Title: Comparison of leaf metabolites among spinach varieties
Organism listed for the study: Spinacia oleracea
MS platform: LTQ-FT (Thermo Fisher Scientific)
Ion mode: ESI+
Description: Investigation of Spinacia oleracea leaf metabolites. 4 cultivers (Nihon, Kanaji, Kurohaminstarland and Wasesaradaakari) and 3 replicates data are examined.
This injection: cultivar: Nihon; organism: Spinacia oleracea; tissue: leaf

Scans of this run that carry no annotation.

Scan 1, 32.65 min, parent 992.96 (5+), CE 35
- 700.52	39%
- 764.65	60%
- 821.35	39%
- 830.85	36%
- 849.55	29%
- 911.80	57%
- 934.99	35%
- 944.62	67%
- 949.30	50%
- 1048.22	80%
- 1049.26	47%
- 1064.87	52%
- 1104.92	100%
- 1105.65	40%
- 1107.39	52%
- 1114.43	43%
- 1188.23	28%
- 1207.52	32%
- 1236.10	33%
- 1273.85	64%
- 1274.86	39%
- 1376.90	76%

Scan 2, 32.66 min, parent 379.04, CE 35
- 309.98	31%
- 311.00	100%

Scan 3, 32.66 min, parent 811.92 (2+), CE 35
- 666.18	7%
- 666.96	12%
- 680.21	30%
- 680.91	48%
- 722.50	4%
- 723.34	12%
- 728.56	7%
- 736.67	36%
- 737.43	100%
- 788.83	19%
- 789.57	4%
- 794.03	11%
- 1066.51	5%
- 1067.50	6%
- 1164.50	5%
- 1165.43	12%
- 1166.57	14%
- 1222.55	6%
- 1223.51	9%

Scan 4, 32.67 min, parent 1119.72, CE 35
- 683.13	22%
- 725.47	17%
- 795.47	18%
- 875.20	48%
- 932.15	21%
- 957.56	100%
- 961.15	36%
- 1010.35	46%
- 1051.24	42%

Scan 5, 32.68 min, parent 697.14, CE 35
- 260.18	10%
- 330.11	13%
- 345.07	100%
- 353.14	14%
- 516.40	5%

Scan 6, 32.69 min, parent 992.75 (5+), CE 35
- 700.65	72%
- 756.08	48%
- 764.64	83%
- 820.93	51%
- 821.55	42%
- 918.20	53%
- 934.52	29%
- 944.78	55%
- 949.33	53%
- 1048.84	71%
- 1064.75	42%
- 1104.52	82%
- 1105.12	81%
- 1105.75	41%
- 1107.32	100%
- 1144.94	50%
- 1182.53	32%
- 1187.72	53%
- 1236.26	88%
- 1273.98	38%
- 1274.81	34%
- 1376.80	81%

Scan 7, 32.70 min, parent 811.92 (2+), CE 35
- 666.20	11%
- 666.90	13%
- 680.15	29%
- 680.94	55%
- 722.66	5%
- 723.49	15%
- 728.20	7%
- 736.83	61%
- 737.48	100%
- 788.78	25%
- 789.48	8%
- 794.07	14%
- 802.33	4%
- 995.46	4%
- 1066.50	9%
- 1067.50	7%
- 1164.48	7%
- 1165.55	16%
- 1166.56	16%
- 1167.59	4%
- 1222.56	5%
- 1223.62	6%

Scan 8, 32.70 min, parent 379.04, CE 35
- 309.97	30%
- 310.95	100%

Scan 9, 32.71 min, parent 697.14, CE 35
- 260.09	8%
- 330.07	17%
- 345.07	100%
- 353.04	14%
- 516.35	6%

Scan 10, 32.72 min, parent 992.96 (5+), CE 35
- 700.68	53%
- 764.71	59%
- 821.36	21%
- 877.72	25%
- 892.49	21%
- 912.21	23%
- 944.71	71%
- 949.16	57%
- 1048.27	81%
- 1049.13	28%
- 1064.87	25%
- 1104.81	100%
- 1105.59	58%
- 1107.32	31%
- 1114.28	23%
- 1144.84	29%
- 1188.02	21%
- 1189.22	31%
- 1207.72	22%
- 1236.09	35%
- 1274.49	48%
- 1376.61	62%

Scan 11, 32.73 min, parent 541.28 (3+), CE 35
- 491.31	11%
- 509.65	9%
- 525.75	5%
- 680.05	6%
- 736.51	100%

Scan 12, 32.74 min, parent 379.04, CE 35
- 309.99	29%
- 311.06	100%

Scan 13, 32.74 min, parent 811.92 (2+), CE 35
- 666.27	8%
- 667.01	6%
- 680.55	63%
- 681.45	11%
- 723.23	11%
- 728.92	4%
- 737.14	100%
- 737.92	17%
- 789.07	21%
- 794.05	9%
- 1066.37	5%
- 1067.51	7%
- 1165.57	9%
- 1166.47	13%
- 1222.54	4%
- 1223.66	5%

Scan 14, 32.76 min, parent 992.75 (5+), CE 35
- 699.27	18%
- 700.56	42%
- 755.87	18%
- 764.36	25%
- 821.39	37%
- 911.60	24%
- 918.29	30%
- 934.68	19%
- 944.82	43%
- 949.29	38%
- 1048.15	39%
- 1049.12	17%
- 1064.81	25%
- 1104.85	100%
- 1105.65	29%
- 1107.49	41%
- 1235.86	34%
- 1236.69	16%
- 1273.88	17%
- 1274.54	22%
- 1376.54	35%
- 1377.27	17%

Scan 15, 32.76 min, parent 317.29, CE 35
- 263.36	6%
- 264.35	4%
- 280.23	16%
- 281.28	72%
- 298.41	29%
- 299.30	100%

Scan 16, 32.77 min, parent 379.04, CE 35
- 310.00	34%
- 310.93	100%

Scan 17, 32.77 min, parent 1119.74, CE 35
- 485.42	53%
- 488.05	16%
- 795.14	31%
- 838.11	41%
- 912.40	31%
- 921.56	21%
- 957.51	26%
- 1068.94	100%

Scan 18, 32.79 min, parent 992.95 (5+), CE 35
- 666.22	22%
- 700.26	41%
- 764.29	32%
- 779.45	30%
- 821.48	29%
- 878.25	23%
- 892.36	27%
- 906.93	46%
- 918.12	31%
- 935.06	61%
- 949.12	69%
- 1048.52	35%
- 1104.56	83%
- 1105.34	27%
- 1107.24	100%
- 1144.82	24%
- 1188.91	46%
- 1208.37	23%
- 1236.10	68%
- 1273.99	62%
- 1376.16	49%
- 1377.04	63%

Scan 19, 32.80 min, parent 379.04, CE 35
- 309.99	32%
- 310.94	100%

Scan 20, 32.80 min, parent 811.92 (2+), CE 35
- 666.08	8%
- 666.96	12%
- 680.14	29%
- 680.85	46%
- 681.61	4%
- 722.65	4%
- 723.45	11%
- 736.63	30%
- 737.44	100%
- 789.01	21%
- 794.17	13%
- 1164.48	4%
- 1165.41	11%
- 1166.48	19%
- 1222.61	5%
- 1223.49	6%

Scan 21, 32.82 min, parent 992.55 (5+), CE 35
- 700.61	36%
- 764.66	48%
- 765.53	28%
- 821.12	45%
- 892.70	26%
- 912.06	36%
- 935.14	39%
- 945.12	77%
- 949.64	30%
- 1048.35	73%
- 1049.15	51%
- 1065.15	40%
- 1104.85	100%
- 1105.79	50%
- 1107.70	92%
- 1145.10	39%
- 1188.85	31%
- 1208.27	23%
- 1235.97	38%
- 1273.94	32%
- 1274.82	41%
- 1376.86	56%

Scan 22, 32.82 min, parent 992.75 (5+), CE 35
- 700.34	45%
- 701.02	41%
- 764.77	64%
- 791.22	28%
- 821.04	56%
- 912.22	28%
- 935.56	48%
- 944.89	31%
- 949.12	44%
- 968.08	36%
- 1032.36	36%
- 1048.27	93%
- 1104.13	46%
- 1104.99	100%
- 1113.93	38%
- 1143.13	73%
- 1144.33	61%
- 1188.89	27%
- 1264.65	32%
- 1273.44	28%
- 1382.87	53%
- 1510.50	52%

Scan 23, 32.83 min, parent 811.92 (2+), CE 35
- 666.14	8%
- 666.90	14%
- 680.12	24%
- 680.90	65%
- 723.27	16%
- 728.55	7%
- 736.71	45%
- 737.48	100%
- 788.98	24%
- 794.09	17%
- 1066.38	5%
- 1067.37	7%
- 1164.57	6%
- 1165.55	13%
- 1166.52	18%
- 1222.70	9%
- 1223.57	7%

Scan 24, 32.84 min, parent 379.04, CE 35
- 309.99	32%
- 310.95	100%

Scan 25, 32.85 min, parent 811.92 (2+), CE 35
- 666.68	18%
- 679.93	11%
- 680.71	43%
- 681.42	11%
- 722.79	6%
- 723.50	12%
- 728.60	6%
- 736.72	35%
- 737.39	100%
- 788.95	28%
- 793.73	7%
- 794.42	7%
- 1066.48	5%
- 1067.46	7%
- 1164.48	6%
- 1165.54	13%
- 1166.49	13%
- 1222.61	6%
- 1223.59	7%

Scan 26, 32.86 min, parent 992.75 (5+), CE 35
- 700.31	38%
- 764.53	80%
- 821.04	62%
- 831.03	29%
- 911.88	33%
- 918.14	36%
- 945.04	43%
- 949.21	65%
- 1047.97	59%
- 1048.80	59%
- 1064.80	68%
- 1104.51	40%
- 1105.30	100%
- 1107.29	99%
- 1187.79	61%
- 1188.64	47%
- 1235.85	64%
- 1273.79	55%
- 1274.73	45%
- 1367.41	30%
- 1376.62	81%
- 1377.45	37%

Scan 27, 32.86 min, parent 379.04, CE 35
- 310.00	33%
- 310.98	100%

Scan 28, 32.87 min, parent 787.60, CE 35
- 316.24	51%
- 404.16	7%
- 463.08	10%
- 489.45	47%
- 503.37	15%
- 504.69	54%
- 522.15	29%
- 523.33	10%
- 549.05	10%
- 552.26	16%
- 566.80	15%
- 596.30	74%
- 603.45	9%
- 604.31	14%
- 614.15	31%
- 680.23	7%
- 741.02	33%
- 743.71	27%
- 754.94	63%
- 769.60	100%
- 770.23	8%

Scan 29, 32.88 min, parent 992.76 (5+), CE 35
- 666.16	25%
- 700.31	23%
- 764.59	59%
- 821.19	32%
- 850.17	24%
- 918.19	26%
- 934.67	50%
- 944.67	43%
- 949.19	43%
- 1048.50	76%
- 1064.62	49%
- 1104.95	100%
- 1107.13	30%
- 1145.03	35%
- 1187.61	33%
- 1188.76	29%
- 1207.40	42%
- 1235.66	34%
- 1236.48	22%
- 1273.96	55%
- 1274.76	23%
- 1376.71	50%

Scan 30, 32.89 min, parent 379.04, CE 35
- 310.05	42%
- 310.94	100%

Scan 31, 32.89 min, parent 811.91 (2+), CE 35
- 666.63	12%
- 680.12	21%
- 680.91	37%
- 723.14	13%
- 737.09	100%
- 737.86	18%
- 788.90	20%
- 794.03	10%
- 1066.50	4%
- 1165.57	10%
- 1166.52	13%
- 1222.55	4%
- 1223.50	6%

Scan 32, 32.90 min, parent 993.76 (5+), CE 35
- 700.61	50%
- 764.67	64%
- 765.54	39%
- 821.51	35%
- 912.30	41%
- 918.43	47%
- 945.55	39%
- 949.66	37%
- 1048.34	64%
- 1049.00	43%
- 1065.17	58%
- 1104.93	98%
- 1105.76	100%
- 1107.26	40%
- 1108.10	54%
- 1145.32	45%
- 1208.23	43%
- 1236.92	41%
- 1273.98	34%
- 1274.84	72%
- 1377.31	56%
- 1378.22	36%

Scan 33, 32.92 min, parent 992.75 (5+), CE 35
- 698.95	23%
- 700.62	41%
- 764.50	54%
- 820.91	41%
- 849.63	42%
- 917.91	23%
- 934.69	47%
- 944.70	26%
- 949.66	22%
- 1048.30	100%
- 1064.52	24%
- 1104.53	66%
- 1105.31	62%
- 1107.02	50%
- 1107.80	24%
- 1144.73	62%
- 1188.85	43%
- 1207.11	24%
- 1235.88	23%
- 1274.45	22%
- 1376.24	18%
- 1376.93	45%

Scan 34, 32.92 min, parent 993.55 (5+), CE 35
- 700.65	66%
- 764.65	48%
- 765.47	35%
- 821.13	51%
- 912.04	47%
- 934.83	44%
- 945.17	47%
- 949.24	52%
- 950.04	41%
- 1048.31	75%
- 1049.29	61%
- 1064.91	39%
- 1104.87	100%
- 1105.71	90%
- 1106.98	32%
- 1107.71	87%
- 1145.47	42%
- 1189.75	34%
- 1236.29	64%
- 1274.21	68%
- 1376.90	30%
- 1377.66	53%

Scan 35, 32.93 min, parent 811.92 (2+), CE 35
- 666.26	5%
- 666.97	10%
- 680.20	24%
- 680.81	25%
- 681.45	9%
- 722.93	6%
- 723.56	10%
- 728.82	4%
- 737.10	100%
- 737.90	27%
- 788.90	16%
- 794.09	10%
- 1066.42	5%
- 1067.42	5%
- 1165.55	12%
- 1166.53	13%
- 1167.58	5%
- 1222.53	5%
- 1223.60	7%

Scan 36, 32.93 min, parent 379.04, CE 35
- 310.06	44%
- 310.97	100%

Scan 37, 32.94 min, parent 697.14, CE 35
- 260.08	7%
- 330.21	12%
- 345.05	100%
- 353.01	9%

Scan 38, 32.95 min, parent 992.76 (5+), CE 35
- 701.15	40%
- 764.57	59%
- 831.10	18%
- 833.05	18%
- 879.20	21%
- 892.52	33%
- 917.81	19%
- 934.75	37%
- 949.66	36%
- 1031.28	18%
- 1048.36	41%
- 1064.51	26%
- 1104.87	100%
- 1107.35	20%
- 1114.25	19%
- 1189.16	19%
- 1208.10	18%
- 1236.40	17%
- 1245.83	24%
- 1274.38	46%
- 1359.12	16%
- 1376.49	35%

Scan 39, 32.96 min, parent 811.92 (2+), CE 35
- 666.15	9%
- 666.98	11%
- 679.82	12%
- 680.78	65%
- 723.18	20%
- 723.99	4%
- 728.41	5%
- 736.64	39%
- 737.41	100%
- 788.97	29%
- 794.43	8%
- 1066.51	8%
- 1067.52	7%
- 1164.49	5%
- 1165.53	11%
- 1166.53	14%
- 1222.73	5%
- 1223.60	6%

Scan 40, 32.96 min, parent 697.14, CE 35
- 260.09	8%
- 330.19	16%
- 345.07	100%
- 353.08	10%

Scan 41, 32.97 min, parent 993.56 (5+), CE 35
- 700.62	38%
- 764.44	40%
- 765.17	48%
- 821.20	43%
- 934.94	53%
- 945.03	81%
- 949.15	45%
- 949.95	38%
- 1048.31	69%
- 1049.17	55%
- 1064.95	32%
- 1065.72	32%
- 1104.95	100%
- 1105.88	83%
- 1107.77	95%
- 1145.61	32%
- 1188.79	36%
- 1236.89	47%
- 1245.94	28%
- 1274.01	48%
- 1274.89	51%
- 1377.10	59%

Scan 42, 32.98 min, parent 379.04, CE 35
- 310.15	46%
- 311.01	100%

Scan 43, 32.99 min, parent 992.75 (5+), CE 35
- 700.51	52%
- 764.66	77%
- 821.25	44%
- 911.87	22%
- 918.52	22%
- 934.72	44%
- 944.88	80%
- 949.37	63%
- 1048.31	63%
- 1064.67	28%
- 1104.59	31%
- 1105.22	100%
- 1107.04	35%
- 1107.86	27%
- 1145.18	58%
- 1187.93	26%
- 1207.30	27%
- 1235.77	31%
- 1273.92	58%
- 1274.78	32%
- 1376.76	37%
- 1377.46	23%

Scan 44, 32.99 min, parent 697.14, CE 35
- 260.06	8%
- 330.13	14%
- 345.07	100%
- 352.98	9%

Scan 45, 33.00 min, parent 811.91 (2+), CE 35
- 666.13	5%
- 666.96	8%
- 680.20	15%
- 680.92	33%
- 722.71	5%
- 723.31	7%
- 728.37	5%
- 737.10	100%
- 737.93	16%
- 788.90	15%
- 793.91	7%
- 794.61	7%
- 1067.62	4%
- 1164.56	5%
- 1165.51	9%
- 1166.53	13%
- 1223.62	5%

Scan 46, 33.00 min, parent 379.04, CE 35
- 309.99	31%
- 310.95	100%

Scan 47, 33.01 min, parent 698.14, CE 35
- 260.16	11%
- 261.18	8%
- 330.02	17%
- 331.00	13%
- 345.07	98%
- 346.09	100%
- 352.98	8%
- 354.10	7%

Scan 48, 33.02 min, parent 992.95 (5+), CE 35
- 700.28	34%
- 756.07	34%
- 764.54	35%
- 770.04	21%
- 830.15	21%
- 934.71	53%
- 949.92	33%
- 1048.35	83%
- 1064.45	32%
- 1104.45	48%
- 1105.48	100%
- 1107.90	55%
- 1112.07	22%
- 1144.59	31%
- 1189.03	36%
- 1207.29	30%
- 1235.97	78%
- 1273.78	33%
- 1353.40	23%
- 1367.30	22%
- 1376.09	29%
- 1377.08	47%

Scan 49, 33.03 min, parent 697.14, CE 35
- 260.06	9%
- 330.08	16%
- 345.03	100%
- 353.06	8%

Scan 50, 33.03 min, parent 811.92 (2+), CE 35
- 666.22	8%
- 666.94	14%
- 680.13	31%
- 680.91	45%
- 723.32	18%
- 728.59	6%
- 736.74	46%
- 737.47	100%
- 788.78	28%
- 789.43	8%
- 794.06	16%
- 1066.47	5%
- 1067.39	10%
- 1164.50	6%
- 1165.56	14%
- 1166.51	17%
- 1167.61	6%
- 1222.52	7%
- 1223.52	6%

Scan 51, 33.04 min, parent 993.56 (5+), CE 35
- 700.53	40%
- 764.68	69%
- 765.65	28%
- 821.13	42%
- 822.03	33%
- 935.24	38%
- 945.26	45%
- 949.36	67%
- 1048.48	80%
- 1049.38	46%
- 1064.74	33%
- 1065.67	38%
- 1104.91	94%
- 1105.88	100%
- 1107.82	96%
- 1188.20	32%
- 1236.46	40%
- 1237.43	29%
- 1274.08	34%
- 1274.94	44%
- 1377.23	28%
- 1377.84	46%

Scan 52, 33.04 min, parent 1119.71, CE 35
- 555.67	7%
- 635.75	13%
- 725.05	12%
- 795.28	32%
- 871.14	8%
- 890.14	29%
- 957.38	100%
- 1083.46	27%

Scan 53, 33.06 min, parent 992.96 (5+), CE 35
- 700.50	18%
- 756.26	10%
- 821.08	32%
- 831.53	14%
- 911.75	20%
- 918.23	28%
- 949.09	24%
- 949.69	28%
- 1031.55	17%
- 1048.38	20%
- 1049.06	24%
- 1064.72	15%
- 1104.68	100%
- 1105.54	13%
- 1106.98	22%
- 1107.75	16%
- 1187.44	19%
- 1203.94	12%
- 1207.68	18%
- 1235.87	20%
- 1376.04	22%
- 1376.70	30%

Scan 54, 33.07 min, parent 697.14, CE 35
- 260.11	8%
- 330.04	17%
- 345.12	100%
- 353.09	10%

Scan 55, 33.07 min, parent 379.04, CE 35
- 309.99	30%
- 310.97	100%

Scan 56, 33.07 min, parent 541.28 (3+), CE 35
- 491.21	11%
- 497.86	5%
- 509.70	11%
- 736.50	100%

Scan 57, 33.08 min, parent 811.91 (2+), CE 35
- 666.24	9%
- 666.97	12%
- 680.22	27%
- 680.92	48%
- 722.76	7%
- 723.52	14%
- 728.55	7%
- 736.70	39%
- 737.48	100%
- 788.84	24%
- 789.50	7%
- 793.72	5%
- 794.54	10%
- 1066.51	6%
- 1067.46	6%
- 1164.48	6%
- 1165.53	12%
- 1166.56	15%
- 1222.57	5%
- 1223.55	8%

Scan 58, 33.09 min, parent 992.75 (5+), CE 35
- 700.52	35%
- 755.79	18%
- 764.81	62%
- 821.19	30%
- 849.95	19%
- 917.91	29%
- 934.39	17%
- 935.08	18%
- 944.78	46%
- 949.15	42%
- 1048.25	58%
- 1064.39	36%
- 1104.75	98%
- 1107.39	37%
- 1114.23	22%
- 1144.92	41%
- 1182.22	34%
- 1187.50	27%
- 1188.66	31%
- 1236.22	43%
- 1274.03	100%
- 1376.83	38%

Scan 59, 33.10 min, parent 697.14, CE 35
- 260.14	11%
- 330.13	16%
- 345.09	100%
- 353.08	11%

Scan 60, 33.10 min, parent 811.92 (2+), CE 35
- 666.27	10%
- 667.00	8%
- 680.20	29%
- 680.90	52%
- 722.45	5%
- 723.46	18%
- 727.66	5%
- 728.59	10%
- 736.64	42%
- 737.33	100%
- 737.94	23%
- 788.98	27%
- 793.76	7%
- 794.44	6%
- 1066.35	7%
- 1067.43	8%
- 1164.56	8%
- 1165.53	12%
- 1166.45	18%
- 1223.55	8%

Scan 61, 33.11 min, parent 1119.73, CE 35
- 427.37	52%
- 524.28	14%
- 775.84	31%
- 827.09	19%
- 880.50	30%
- 903.57	24%
- 912.28	99%
- 943.46	29%
- 957.33	100%
- 990.55	48%
- 1102.52	13%

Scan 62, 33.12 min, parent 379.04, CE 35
- 309.98	33%
- 310.97	100%

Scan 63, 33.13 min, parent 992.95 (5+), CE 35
- 700.31	40%
- 755.90	31%
- 764.47	30%
- 821.01	28%
- 830.48	26%
- 892.69	22%
- 934.57	30%
- 935.36	29%
- 945.08	44%
- 949.02	26%
- 949.90	28%
- 1048.40	66%
- 1064.71	20%
- 1104.90	100%
- 1105.80	38%
- 1106.98	20%
- 1107.73	73%
- 1145.20	45%
- 1207.20	22%
- 1273.81	20%
- 1274.63	33%
- 1376.59	38%
